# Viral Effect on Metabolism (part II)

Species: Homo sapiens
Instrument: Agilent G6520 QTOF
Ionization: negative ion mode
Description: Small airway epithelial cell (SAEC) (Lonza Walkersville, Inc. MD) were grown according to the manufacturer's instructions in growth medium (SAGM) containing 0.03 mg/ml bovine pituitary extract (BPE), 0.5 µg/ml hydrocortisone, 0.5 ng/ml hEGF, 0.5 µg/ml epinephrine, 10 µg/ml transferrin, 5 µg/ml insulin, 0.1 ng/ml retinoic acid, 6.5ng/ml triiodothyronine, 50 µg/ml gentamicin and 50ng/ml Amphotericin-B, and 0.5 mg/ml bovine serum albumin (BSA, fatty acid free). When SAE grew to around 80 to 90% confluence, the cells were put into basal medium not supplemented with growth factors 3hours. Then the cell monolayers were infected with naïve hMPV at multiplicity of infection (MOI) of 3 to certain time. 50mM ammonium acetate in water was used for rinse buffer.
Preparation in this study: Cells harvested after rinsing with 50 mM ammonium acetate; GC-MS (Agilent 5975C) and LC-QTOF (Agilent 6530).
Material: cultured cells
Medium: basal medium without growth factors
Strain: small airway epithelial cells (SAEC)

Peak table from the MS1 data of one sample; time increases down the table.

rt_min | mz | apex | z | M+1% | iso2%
32.39 | 334.143 | 1.1e3 | - | - | -
32.40 | 423.093 | 1.1e3 | 1 | 34 | -
32.42 | 344.995 | 1.1e3 | - | - | -
32.50 | 365.259 | 1.2e3 | - | - | -
32.52 | 352.036 | 1.4e3 | - | - | -
32.54 | 307.016 | 1.6e3 | - | - | -
32.55 | 345.089 | 1.4e3 | - | - | -
32.57 | 262.074 | 1.5e3 | - | - | -
32.57 | 248.055 | 1.3e3 | - | - | -
32.59 | 194.056 | 1.2e3 | - | - | -
32.62 | 365.263 | 1.3e3 | - | - | -
32.64 | 237.093 | 1.1e3 | - | - | -
32.69 | 344.989 | 1.2e3 | - | - | -
32.69 | 292.890 | 1.2e3 | - | - | -
32.70 | 263.101 | 1.2e3 | - | - | -
32.72 | 311.165 | 1.3e3 | - | - | -
32.74 | 969.006 | 1.1e3 | 1 | 36 | -
32.74 | 156.954 | 1.0e3 | - | - | -
32.77 | 271.022 | 1.4e3 | - | - | -
32.79 | 327.015 | 1.7e3 | - | - | -
32.82 | 286.102 | 2.0e3 | - | - | -
32.84 | 307.012 | 1.8e3 | - | - | -
32.85 | 258.920 | 1.2e3 | - | - | -
32.87 | 352.038 | 1.4e3 | - | - | -
32.94 | 407.277 | 1.2e3 | - | - | -
32.95 | 345.085 | 1.5e3 | - | - | -
32.95 | 269.042 | 1.4e3 | - | - | -
32.99 | 262.077 | 1.1e3 | - | - | -
33.04 | 194.054 | 1.1e3 | - | - | -
33.07 | 230.991 | 3.2e3 | - | - | -
33.09 | 276.047 | 1.2e3 | - | - | -
33.12 | 263.041 | 2.4e3 | - | - | -
33.12 | 448.263 | 1.2e3 | - | - | -
33.15 | 271.022 | 1.4e3 | - | - | -
33.24 | 261.057 | 2.0e3 | - | - | -
33.24 | 271.017 | 1.5e3 | - | - | -
33.24 | 480.970 | 1.4e3 | - | - | -
33.24 | 318.146 | 1.1e3 | - | - | -
33.25 | 291.102 | 1.5e3 | - | - | -
33.25 | 210.924 | 1.2e3 | - | - | -
33.27 | 265.028 | 1.1e3 | - | - | -
33.29 | 263.042 | 2.2e3 | - | - | -
33.29 | 194.939 | 1.6e3 | - | - | -
33.29 | 112.985 | 1.1e3 | - | - | -
33.30 | 291.095 | 1.2e3 | - | - | -
33.30 | 344.987 | 1.1e3 | - | - | -
33.32 | 183.008 | 1.6e3 | - | - | -
33.37 | 125.008 | 1.1e3 | - | - | -
33.39 | 248.054 | 1.7e3 | - | - | -
33.40 | 341.028 | 1.4e3 | - | - | -
33.44 | 444.971 | 1.7e3 | - | - | -
33.45 | 318.151 | 1.0e3 | - | - | -
33.47 | 325.184 | 1.8e3 | - | - | -
33.47 | 365.263 | 1.4e3 | - | - | -
33.47 | 137.027 | 1.3e3 | - | - | -
33.47 | 352.855 | 1.1e3 | - | - | -
33.49 | 263.099 | 1.2e3 | - | - | -
33.52 | 269.044 | 1.6e3 | 1 | 17 | -
33.54 | 352.857 | 1.1e3 | - | - | -
33.55 | 345.089 | 1.5e3 | - | - | -
33.57 | 341.029 | 1.4e3 | - | - | -
33.57 | 129.091 | 1.3e3 | - | - | -
33.62 | 265.146 | 1.6e3 | - | - | -
33.64 | 286.102 | 2.2e3 | - | - | -
33.64 | 176.982 | 1.2e3 | - | - | -
33.65 | 132.996 | 1.6e3 | - | - | -
33.65 | 234.047 | 1.4e3 | - | - | -
33.65 | 480.967 | 1.1e3 | - | - | -
33.69 | 261.056 | 1.7e3 | - | - | -
33.70 | 230.988 | 3.3e3 | - | - | -
33.74 | 344.990 | 1.4e3 | - | - | -
33.74 | 132.999 | 1.2e3 | - | - | -
33.74 | 194.985 | 1.1e3 | - | - | -
33.75 | 174.957 | 1.5e3 | - | - | -
33.75 | 311.167 | 1.3e3 | - | - | -
33.75 | 250.032 | 1.0e3 | - | - | -
33.84 | 248.051 | 1.8e3 | - | - | -
33.85 | 255.027 | 2.6e3 | 1 | 17 | -
33.85 | 291.101 | 1.6e3 | - | - | -
33.85 | 119.136 | 1.3e3 | - | - | -
33.85 | 480.971 | 1.3e3 | - | - | -
33.89 | 325.183 | 1.1e3 | - | - | -
33.90 | 318.148 | 1.1e3 | - | - | -
33.94 | 448.263 | 1.0e3 | - | - | -
33.95 | 607.385 | 1.2e3 | - | - | -
33.97 | 220.065 | 1.5e3 | - | - | -
33.97 | 258.923 | 1.2e3 | - | - | -
33.99 | 365.258 | 1.2e3 | - | - | -
33.99 | 347.012 | 1.1e3 | - | - | -
34.00 | 248.055 | 1.5e3 | - | - | -
34.00 | 344.994 | 1.2e3 | - | - | -
34.05 | 188.939 | 1.5e3 | - | - | -
34.07 | 263.045 | 2.0e3 | - | - | -
34.07 | 271.023 | 1.4e3 | - | - | -
34.07 | 116.996 | 1.1e3 | - | - | -
34.09 | 258.919 | 1.3e3 | - | - | -
34.09 | 196.995 | 1.1e3 | - | - | -
34.10 | 291.103 | 1.1e3 | - | - | -
34.12 | 210.926 | 1.3e3 | - | - | -
34.14 | 132.997 | 1.3e3 | - | - | -
